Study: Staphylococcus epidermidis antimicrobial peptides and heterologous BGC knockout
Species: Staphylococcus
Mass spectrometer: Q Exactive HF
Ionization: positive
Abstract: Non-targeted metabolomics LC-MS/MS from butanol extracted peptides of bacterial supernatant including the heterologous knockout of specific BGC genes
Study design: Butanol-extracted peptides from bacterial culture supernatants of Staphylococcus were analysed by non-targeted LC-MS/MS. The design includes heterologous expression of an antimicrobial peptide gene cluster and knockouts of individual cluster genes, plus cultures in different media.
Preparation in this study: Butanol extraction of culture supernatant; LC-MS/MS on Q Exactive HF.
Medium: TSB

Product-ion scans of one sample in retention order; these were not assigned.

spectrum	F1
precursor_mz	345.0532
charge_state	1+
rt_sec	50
mz|Rel. Int.
52.940|2
219.059|11
299.047|8
301.064|8
303.328|4
317.055|100
335.091|10
END

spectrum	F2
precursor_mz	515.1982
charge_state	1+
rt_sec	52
mz|Rel. Int.
70.066|12
179.118|8
193.134|8
224.004|6
295.078|6
303.322|5
323.072|27
337.089|36
487.203|100
511.336|5
END

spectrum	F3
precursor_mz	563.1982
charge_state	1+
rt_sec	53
mz|Rel. Int.
65.047|6
139.863|6
219.068|25
303.335|12
343.076|100
353.060|17
535.201|18
END

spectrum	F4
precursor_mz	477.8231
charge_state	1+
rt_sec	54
mz|Rel. Int.
58.080|13
84.960|15
102.970|15
219.066|26
219.086|21
303.315|18
321.819|23
399.790|60
421.833|18
439.846|100
END

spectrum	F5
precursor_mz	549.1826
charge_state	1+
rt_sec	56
mz|Rel. Int.
69.953|4
217.205|9
218.951|8
218.973|9
323.071|12
343.077|100
353.060|13
371.072|7
455.015|5
521.188|19
END

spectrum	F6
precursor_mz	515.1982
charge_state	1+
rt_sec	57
mz|Rel. Int.
70.066|11
137.071|9
179.117|11
193.133|15
219.062|9
219.083|10
303.320|7
323.072|31
337.087|30
487.203|100
END

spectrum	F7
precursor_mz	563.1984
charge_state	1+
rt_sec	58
mz|Rel. Int.
70.065|4
113.007|4
255.931|4
303.334|3
325.068|5
337.088|10
343.077|100
353.060|11
371.071|9
535.202|20
END

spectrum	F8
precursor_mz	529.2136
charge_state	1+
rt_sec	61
mz|Rel. Int.
70.066|12
193.133|20
216.944|24
216.964|14
224.002|12
303.316|13
309.091|16
337.087|65
360.141|10
501.218|100
END

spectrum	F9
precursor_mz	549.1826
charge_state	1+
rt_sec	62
mz|Rel. Int.
188.149|3
218.960|12
253.029|4
323.073|8
325.067|4
343.030|5
343.077|100
353.062|16
371.072|6
521.187|17
END

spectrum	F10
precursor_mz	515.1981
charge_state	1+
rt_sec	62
mz|Rel. Int.
70.066|12
137.071|10
179.117|9
193.133|11
224.003|7
277.067|6
323.071|31
337.088|35
469.193|6
487.204|100
END

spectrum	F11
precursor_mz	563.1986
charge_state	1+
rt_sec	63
mz|Rel. Int.
217.170|4
303.338|5
337.088|9
343.077|100
353.061|13
357.074|5
371.073|6
467.822|3
486.710|3
535.199|17
END

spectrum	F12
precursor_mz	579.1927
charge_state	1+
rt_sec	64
mz|Rel. Int.
216.885|16
216.906|19
217.060|17
337.089|11
341.061|47
359.072|100
369.055|31
387.068|10
533.190|15
551.198|20
END

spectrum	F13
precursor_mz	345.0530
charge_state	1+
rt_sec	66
mz|Rel. Int.
84.960|8
271.053|7
299.047|7
299.076|4
299.169|4
301.062|11
317.057|100
317.085|42
327.163|5
335.092|45
END

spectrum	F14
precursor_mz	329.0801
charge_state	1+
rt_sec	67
mz|Rel. Int.
84.960|6
171.988|5
219.090|7
267.080|4
283.020|17
283.073|11
285.091|6
301.031|29
301.087|100
319.094|33
END

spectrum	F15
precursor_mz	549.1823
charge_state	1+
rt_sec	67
mz|Rel. Int.
70.066|2
219.171|6
270.059|2
307.054|2
323.071|5
325.064|2
343.077|100
353.060|16
371.070|7
521.189|17
END

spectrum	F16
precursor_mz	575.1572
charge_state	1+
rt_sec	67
mz|Rel. Int.
69.043|6
85.980|6
173.162|6
209.001|13
216.975|40
303.317|11
333.053|100
334.055|8
336.366|6
575.151|7
END

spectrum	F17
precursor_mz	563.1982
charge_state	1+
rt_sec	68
mz|Rel. Int.
217.126|2
217.164|4
297.071|2
303.339|2
325.066|3
337.088|8
343.077|100
353.061|12
371.071|5
535.204|14
END

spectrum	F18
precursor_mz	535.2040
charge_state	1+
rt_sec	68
mz|Rel. Int.
65.012|7
74.941|5
219.193|25
238.162|8
297.185|6
309.039|22
341.080|14
343.077|100
345.086|7
END

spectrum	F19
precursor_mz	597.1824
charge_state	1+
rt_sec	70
mz|Rel. Int.
121.096|2
219.253|7
242.775|2
325.065|3
327.087|2
342.083|3
343.077|100
353.061|15
371.071|10
569.189|13
END

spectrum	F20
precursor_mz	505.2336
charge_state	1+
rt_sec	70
mz|Rel. Int.
84.960|64
102.971|8
219.085|24
267.102|11
285.113|34
303.124|16
303.344|7
313.107|100
331.118|23
360.438|7
END

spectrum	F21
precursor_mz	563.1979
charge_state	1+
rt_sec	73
mz|Rel. Int.
70.066|2
288.072|2
297.071|3
325.065|3
337.087|9
343.077|100
343.114|2
353.061|15
371.071|6
535.203|19
END

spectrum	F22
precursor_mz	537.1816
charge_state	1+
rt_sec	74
mz|Rel. Int.
270.063|3
303.338|4
317.062|3
325.065|3
343.029|4
343.077|100
345.074|6
353.061|15
371.069|6
509.189|14
END

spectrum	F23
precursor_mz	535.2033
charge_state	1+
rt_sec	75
mz|Rel. Int.
158.927|4
171.011|4
217.126|20
217.151|7
279.045|11
303.329|8
309.039|21
341.079|10
343.077|100
444.090|5
END

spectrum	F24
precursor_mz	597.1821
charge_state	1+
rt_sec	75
mz|Rel. Int.
217.827|8
288.072|2
297.072|2
303.321|2
325.065|4
342.083|2
343.077|100
353.061|15
371.070|6
569.190|13
END

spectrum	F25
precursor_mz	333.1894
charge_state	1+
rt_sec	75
mz|Rel. Int.
70.066|6
84.081|8
209.129|10
219.075|7
219.100|11
303.336|6
305.079|10
310.093|6
315.064|7
333.190|100
END

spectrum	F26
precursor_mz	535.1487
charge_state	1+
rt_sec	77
mz|Rel. Int.
163.087|7
168.014|6
218.761|10
279.045|15
309.037|35
341.080|12
343.077|100
444.094|12
505.156|5
535.142|52
END

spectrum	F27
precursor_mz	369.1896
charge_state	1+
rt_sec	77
mz|Rel. Int.
112.991|5
194.054|8
219.097|21
233.035|8
284.140|8
327.077|40
369.190|100
END

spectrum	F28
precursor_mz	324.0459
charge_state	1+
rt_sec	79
mz|Rel. Int.
171.988|11
189.998|15
219.097|7
253.027|9
283.020|34
283.073|11
301.030|35
301.086|100
310.040|5
319.097|37
END

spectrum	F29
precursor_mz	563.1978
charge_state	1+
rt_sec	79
mz|Rel. Int.
193.134|3
270.060|2
325.069|3
327.083|2
337.088|8
342.082|2
343.077|100
353.061|16
371.072|7
535.203|20
END

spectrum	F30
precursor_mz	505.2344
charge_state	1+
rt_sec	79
mz|Rel. Int.
84.960|76
102.970|9
219.084|20
219.109|12
285.111|37
295.099|17
303.123|20
303.336|9
313.107|100
331.118|36
END

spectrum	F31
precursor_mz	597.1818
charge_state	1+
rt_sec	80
mz|Rel. Int.
217.834|4
288.069|2
307.056|2
325.065|3
327.082|2
342.081|2
343.077|100
353.061|17
371.072|8
569.188|13
END

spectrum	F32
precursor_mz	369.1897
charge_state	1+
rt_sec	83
mz|Rel. Int.
194.053|8
281.090|10
284.139|17
303.334|9
324.167|8
324.330|5
327.077|39
350.924|5
351.180|7
369.190|100
END

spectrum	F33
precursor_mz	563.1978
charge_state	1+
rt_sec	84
mz|Rel. Int.
193.135|2
270.060|2
307.058|2
325.066|3
327.082|2
337.088|9
343.077|100
353.061|16
371.072|6
535.204|21
END

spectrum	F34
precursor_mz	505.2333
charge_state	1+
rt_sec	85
mz|Rel. Int.
84.960|62
102.971|8
267.102|4
285.112|32
295.097|13
303.122|14
303.328|6
313.107|100
331.116|17
370.692|5
END

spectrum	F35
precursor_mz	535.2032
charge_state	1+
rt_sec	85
mz|Rel. Int.
72.070|2
150.904|2
266.103|2
288.074|2
303.313|3
323.105|2
325.065|5
342.083|2
343.077|100
535.199|18
END

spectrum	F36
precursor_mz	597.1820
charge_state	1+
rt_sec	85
mz|Rel. Int.
217.115|2
288.071|2
297.071|2
325.065|5
327.083|3
342.081|2
343.077|100
353.061|14
371.071|6
569.188|11
END

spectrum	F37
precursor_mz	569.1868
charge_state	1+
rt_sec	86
mz|Rel. Int.
90.879|5
92.957|5
151.976|5
325.063|6
341.079|7
343.077|100
360.327|6
569.188|22
END

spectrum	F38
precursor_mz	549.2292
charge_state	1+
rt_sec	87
mz|Rel. Int.
73.893|6
276.167|6
277.110|8
323.115|7
341.081|14
343.079|9
485.210|9
503.223|9
531.216|20
549.228|100
END

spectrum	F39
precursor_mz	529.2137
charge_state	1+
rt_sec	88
mz|Rel. Int.
70.066|12
137.071|9
165.139|8
193.133|26
291.083|10
309.092|12
337.087|67
360.142|6
483.207|6
501.219|100
END

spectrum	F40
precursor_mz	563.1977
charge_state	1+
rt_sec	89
mz|Rel. Int.
70.066|2
193.134|3
217.050|2
325.066|4
327.082|2
337.088|9
343.077|100
353.061|15
371.071|5
535.203|18
END

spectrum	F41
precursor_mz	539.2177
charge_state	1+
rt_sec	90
mz|Rel. Int.
283.076|8
301.086|100
303.334|10
319.096|38
329.046|4
329.082|43
347.094|8
419.226|4
481.261|5
527.155|4
END

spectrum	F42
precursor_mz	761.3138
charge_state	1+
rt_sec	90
mz|Rel. Int.
77.977|6
127.935|7
135.916|7
265.256|8
303.328|12
343.077|100
523.844|8
535.202|22
569.186|23
649.564|7
END

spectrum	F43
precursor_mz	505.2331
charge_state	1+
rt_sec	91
mz|Rel. Int.
84.960|68
102.971|9
218.020|8
267.102|7
285.112|39
295.096|11
303.124|20
313.107|100
331.118|28
336.125|3
END

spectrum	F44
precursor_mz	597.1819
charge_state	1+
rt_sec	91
mz|Rel. Int.
217.844|2
288.070|2
307.057|2
325.066|4
327.082|2
342.081|2
343.077|100
353.061|14
371.071|7
569.188|11
END

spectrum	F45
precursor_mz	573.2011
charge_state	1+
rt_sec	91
mz|Rel. Int.
134.929|7
177.059|6
203.810|6
217.144|36
283.076|15
301.086|100
303.335|11
319.096|33
329.080|35
347.089|7
END

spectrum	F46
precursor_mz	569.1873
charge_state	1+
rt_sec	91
mz|Rel. Int.
68.889|4
219.147|6
219.171|7
303.330|5
325.066|5
343.077|100
569.191|23
END

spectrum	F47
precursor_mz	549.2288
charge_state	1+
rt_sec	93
mz|Rel. Int.
216.982|36
303.341|9
323.118|14
341.079|15
457.211|6
485.210|16
503.223|9
513.206|7
531.213|18
549.228|100
END

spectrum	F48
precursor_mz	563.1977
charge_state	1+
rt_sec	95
mz|Rel. Int.
193.134|3
297.071|2
301.086|2
325.066|4
327.082|2
337.088|11
343.077|100
353.061|15
371.072|6
535.204|20
END

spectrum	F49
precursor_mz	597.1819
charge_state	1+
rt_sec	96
mz|Rel. Int.
216.891|2
297.071|2
307.054|2
325.067|3
327.081|2
342.080|2
343.077|100
353.061|15
371.072|8
569.187|12
END

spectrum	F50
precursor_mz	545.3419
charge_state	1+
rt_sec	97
mz|Rel. Int.
217.149|5
303.316|1
317.057|1
318.061|2
319.059|1
333.190|12
387.201|1
403.268|20
446.275|1
545.342|100
END

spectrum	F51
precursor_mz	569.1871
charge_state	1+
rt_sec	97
mz|Rel. Int.
219.131|8
288.073|3
297.072|3
303.317|2
316.978|2
325.065|3
341.083|2
343.031|3
343.077|100
569.191|17
END

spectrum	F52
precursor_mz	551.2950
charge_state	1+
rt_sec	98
mz|Rel. Int.
219.102|8
270.062|4
288.071|4
325.067|4
325.113|8
343.029|4
343.077|100
381.188|9
409.221|20
551.299|87
END

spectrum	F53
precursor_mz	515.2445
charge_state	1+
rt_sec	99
mz|Rel. Int.
218.770|6
323.119|5
341.081|9
386.166|3
423.234|7
451.229|17
469.238|9
479.227|6
497.234|20
515.244|100
END

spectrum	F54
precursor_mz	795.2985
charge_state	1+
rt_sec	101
mz|Rel. Int.
78.094|4
90.096|4
148.062|4
217.229|15
217.255|14
223.254|3
303.341|6
343.077|100
367.054|4
569.187|32
END

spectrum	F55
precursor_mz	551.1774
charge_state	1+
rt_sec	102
mz|Rel. Int.
219.116|4
270.060|4
288.070|3
297.071|3
307.103|4
325.061|4
325.114|7
343.077|100
381.189|4
409.222|8
END

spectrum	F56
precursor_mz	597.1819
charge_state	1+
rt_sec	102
mz|Rel. Int.
288.071|2
297.073|2
307.055|1
325.066|4
327.082|2
342.081|2
343.077|100
353.061|16
371.072|6
569.188|11
END

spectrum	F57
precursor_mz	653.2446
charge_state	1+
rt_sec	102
mz|Rel. Int.
70.066|3
172.125|2
303.318|4
325.069|4
342.083|3
343.077|100
404.656|2
409.122|25
427.134|21
569.184|5
END

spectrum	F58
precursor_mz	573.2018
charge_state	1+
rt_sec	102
mz|Rel. Int.
266.089|2
283.076|9
301.046|3
301.086|100
305.122|2
319.097|33
324.101|4
329.081|40
345.077|3
347.090|7
END

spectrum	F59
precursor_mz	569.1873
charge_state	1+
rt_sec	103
mz|Rel. Int.
218.980|6
270.060|2
288.070|2
297.073|3
325.066|5
341.082|4
343.026|9
343.076|100
429.137|2
569.185|20
END

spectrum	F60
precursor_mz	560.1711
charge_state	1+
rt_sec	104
mz|Rel. Int.
70.066|24
104.063|12
173.120|15
202.003|11
219.109|18
299.048|36
317.059|100
334.058|6
350.054|6
451.106|24
END

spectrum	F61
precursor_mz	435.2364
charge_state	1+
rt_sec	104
mz|Rel. Int.
105.955|6
124.112|8
168.826|7
208.955|12
217.982|24
218.009|12
310.117|31
317.059|25
382.768|6
435.239|100
END

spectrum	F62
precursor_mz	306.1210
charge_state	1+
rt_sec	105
mz|Rel. Int.
177.021|28
218.757|100
225.745|24
303.323|39
END

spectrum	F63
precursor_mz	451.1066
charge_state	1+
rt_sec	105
mz|Rel. Int.
53.910|3
91.054|8
100.123|3
271.051|5
299.049|8
303.335|4
317.058|100
343.076|5
395.001|4
423.111|6
END

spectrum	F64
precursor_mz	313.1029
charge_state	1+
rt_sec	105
mz|Rel. Int.
209.023|6
219.095|7
219.121|5
240.060|10
267.101|4
285.108|9
287.105|8
303.119|100
303.324|4
313.104|60
END

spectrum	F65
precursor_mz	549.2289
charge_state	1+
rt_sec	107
mz|Rel. Int.
217.070|8
277.113|5
305.108|7
323.118|12
341.082|14
485.214|10
503.222|6
513.206|8
531.218|24
549.229|100
END

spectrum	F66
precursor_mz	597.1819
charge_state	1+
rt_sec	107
mz|Rel. Int.
288.071|2
297.072|2
307.055|1
325.066|4
327.082|2
342.081|2
343.077|100
353.061|16
371.072|7
569.188|11
END

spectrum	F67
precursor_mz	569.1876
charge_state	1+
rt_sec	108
mz|Rel. Int.
270.060|3
281.077|2
288.073|4
297.073|3
325.065|6
341.081|2
342.082|2
343.077|100
569.188|16
END

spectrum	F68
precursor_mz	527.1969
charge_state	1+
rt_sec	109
mz|Rel. Int.
216.884|12
216.910|4
283.075|8
301.046|3
301.086|100
301.127|3
303.331|3
319.097|39
324.101|3
527.194|3
END

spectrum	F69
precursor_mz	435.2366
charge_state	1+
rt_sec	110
mz|Rel. Int.
70.066|3
111.007|3
208.955|3
216.959|19
273.022|3
293.127|3
303.316|4
310.116|29
317.059|9
435.237|100
END

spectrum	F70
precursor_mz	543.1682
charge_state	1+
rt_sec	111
mz|Rel. Int.
70.066|6
104.062|3
219.159|3
219.183|2
271.053|5
299.047|12
300.050|7
317.058|100
318.062|12
452.107|2
END

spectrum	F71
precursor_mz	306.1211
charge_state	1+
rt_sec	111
mz|Rel. Int.
109.017|18
137.069|26
195.113|36
215.987|17
217.203|100
217.230|30
291.358|19
303.315|29
END

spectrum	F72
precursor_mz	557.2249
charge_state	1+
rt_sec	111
mz|Rel. Int.
70.066|3
217.183|13
217.209|9
285.108|9
303.119|77
303.321|7
313.103|100
318.061|9
321.130|19
331.114|28
END

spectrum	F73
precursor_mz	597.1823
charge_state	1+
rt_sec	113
mz|Rel. Int.
270.061|1
288.071|2
297.071|2
325.066|3
327.082|2
342.081|2
343.077|100
353.061|19
371.071|3
569.188|11
END

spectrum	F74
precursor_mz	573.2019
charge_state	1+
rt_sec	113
mz|Rel. Int.
217.182|7
283.075|9
301.086|100
303.334|2
319.097|37
324.103|3
329.081|31
344.080|2
345.075|4
347.091|5
END

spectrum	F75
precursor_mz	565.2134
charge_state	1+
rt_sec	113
mz|Rel. Int.
217.251|8
293.096|3
301.086|19
303.323|2
319.097|6
325.067|2
339.059|4
343.077|100
353.060|14
537.219|15
END

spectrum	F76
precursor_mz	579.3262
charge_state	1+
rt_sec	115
mz|Rel. Int.
193.130|3
219.114|7
317.057|4
335.024|5
343.075|15
353.110|3
381.189|14
534.308|10
551.233|7
579.326|100
END

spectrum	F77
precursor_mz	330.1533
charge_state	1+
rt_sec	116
mz|Rel. Int.
84.960|2
103.964|1
206.154|1
228.110|2
284.079|3
301.087|2
302.089|30
303.311|1
320.099|13
330.154|100
END

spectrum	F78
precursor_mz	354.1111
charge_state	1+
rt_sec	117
mz|Rel. Int.
195.149|20
199.016|12
269.095|45
283.074|21
285.089|43
287.105|100
303.100|27
313.083|26
331.095|100
344.079|43
END

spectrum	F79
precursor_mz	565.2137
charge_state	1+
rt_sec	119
mz|Rel. Int.
84.004|3
157.197|3
218.851|6
218.877|8
325.069|6
334.835|3
343.077|100
353.059|14
371.074|4
537.219|19
END

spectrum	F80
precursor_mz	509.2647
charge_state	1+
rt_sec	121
mz|Rel. Int.
84.960|83
102.970|11
269.117|20
282.719|6
287.128|49
297.111|10
303.341|8
305.139|41
315.122|100
333.132|44
END

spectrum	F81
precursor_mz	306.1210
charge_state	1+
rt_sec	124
mz|Rel. Int.
59.913|5
86.097|8
303.305|11
303.345|14
306.122|100
END

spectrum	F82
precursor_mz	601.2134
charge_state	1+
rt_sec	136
mz|Rel. Int.
70.066|100
115.087|44
183.184|6
217.133|23
219.089|10
219.111|17
303.321|9
345.092|39
442.472|6
573.218|10
END

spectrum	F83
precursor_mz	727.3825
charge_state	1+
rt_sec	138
mz|Rel. Int.
70.066|8
219.106|16
303.328|6
471.235|19
477.236|9
499.234|8
517.245|5
614.310|8
665.382|7
727.382|100
END

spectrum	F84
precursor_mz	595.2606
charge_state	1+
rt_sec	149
mz|Rel. Int.
70.066|12
86.097|3
120.081|3
155.081|7
183.151|3
219.148|7
298.092|9
359.108|100
387.105|3
567.265|25
END

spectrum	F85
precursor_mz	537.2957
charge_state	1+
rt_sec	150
mz|Rel. Int.
84.960|74
102.971|13
283.133|22
301.143|70
303.336|7
311.130|10
319.153|41
329.139|100
347.148|45
352.154|6
END

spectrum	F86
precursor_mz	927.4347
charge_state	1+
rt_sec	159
mz|Rel. Int.
103.046|4
303.330|11
421.181|6
517.214|9
665.301|5
699.289|4
796.330|6
814.358|16
865.431|4
927.435|100
END

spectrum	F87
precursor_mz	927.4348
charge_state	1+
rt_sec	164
mz|Rel. Int.
70.066|10
103.045|5
219.051|18
258.769|5
421.178|7
517.210|12
717.300|5
814.350|19
927.433|100
END

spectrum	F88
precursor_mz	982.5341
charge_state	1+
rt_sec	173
mz|Rel. Int.
70.066|7
128.989|5
219.063|14
502.297|6
548.445|5
568.567|6
950.513|5
954.521|13
964.515|7
982.533|100
END

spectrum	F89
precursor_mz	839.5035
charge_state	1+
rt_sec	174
mz|Rel. Int.
70.066|100
155.081|22
183.149|26
211.143|12
217.134|13
219.061|20
219.086|10
229.155|49
268.166|13
530.296|9
END

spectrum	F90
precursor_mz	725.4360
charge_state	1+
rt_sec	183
mz|Rel. Int.
70.066|24
174.066|51
183.150|5
229.155|11
231.160|9
259.155|100
259.185|7
287.150|87
303.332|15
721.831|5
END

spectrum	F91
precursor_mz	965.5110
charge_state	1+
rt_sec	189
mz|Rel. Int.
216.860|10
216.885|34
292.129|10
303.343|10
536.244|12
555.289|17
699.305|10
755.369|10
852.422|42
965.511|100
END

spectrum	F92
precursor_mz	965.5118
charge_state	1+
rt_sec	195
mz|Rel. Int.
292.127|12
303.315|9
303.347|7
411.837|8
450.934|7
534.236|9
555.290|15
812.390|8
852.431|32
965.513|100
END

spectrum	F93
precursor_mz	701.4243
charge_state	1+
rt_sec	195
mz|Rel. Int.
70.066|36
74.097|14
163.818|7
183.149|8
211.144|8
227.118|36
255.113|100
283.108|81
303.324|22
380.160|37
END

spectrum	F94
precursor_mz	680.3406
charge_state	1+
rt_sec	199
mz|Rel. Int.
70.066|36
86.097|10
183.149|24
211.144|24
232.072|22
260.068|28
303.318|10
327.145|100
352.129|6
355.140|11
END

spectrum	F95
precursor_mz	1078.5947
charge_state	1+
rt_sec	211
mz|Rel. Int.
292.129|7
303.323|8
536.248|12
668.371|11
701.327|5
798.373|7
868.452|7
911.455|9
965.510|23
1078.594|100
END

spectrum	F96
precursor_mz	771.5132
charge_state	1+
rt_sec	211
mz|Rel. Int.
70.066|30
86.097|5
192.150|100
220.145|32
229.154|37
234.124|5
303.317|6
305.234|18
333.228|34
543.367|6
END

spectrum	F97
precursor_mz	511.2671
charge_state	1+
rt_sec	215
mz|Rel. Int.
70.066|95
140.143|11
183.149|12
188.814|5
206.056|55
273.134|100
301.129|31
303.337|16
417.654|8
487.905|6
END

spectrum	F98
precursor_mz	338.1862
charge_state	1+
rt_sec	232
mz|Rel. Int.
136.063|16
168.053|28
194.191|14
199.122|9
218.129|9
219.058|9
247.132|64
293.259|16
310.190|10
338.186|100
END

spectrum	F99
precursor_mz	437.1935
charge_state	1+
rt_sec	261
mz|Rel. Int.
167.966|6
212.132|6
219.043|19
219.067|10
225.230|6
437.191|100
END

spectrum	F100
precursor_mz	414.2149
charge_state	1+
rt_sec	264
mz|Rel. Int.
59.131|3
76.211|4
85.031|3
86.833|3
124.427|4
151.427|3
219.058|11
414.213|100
END
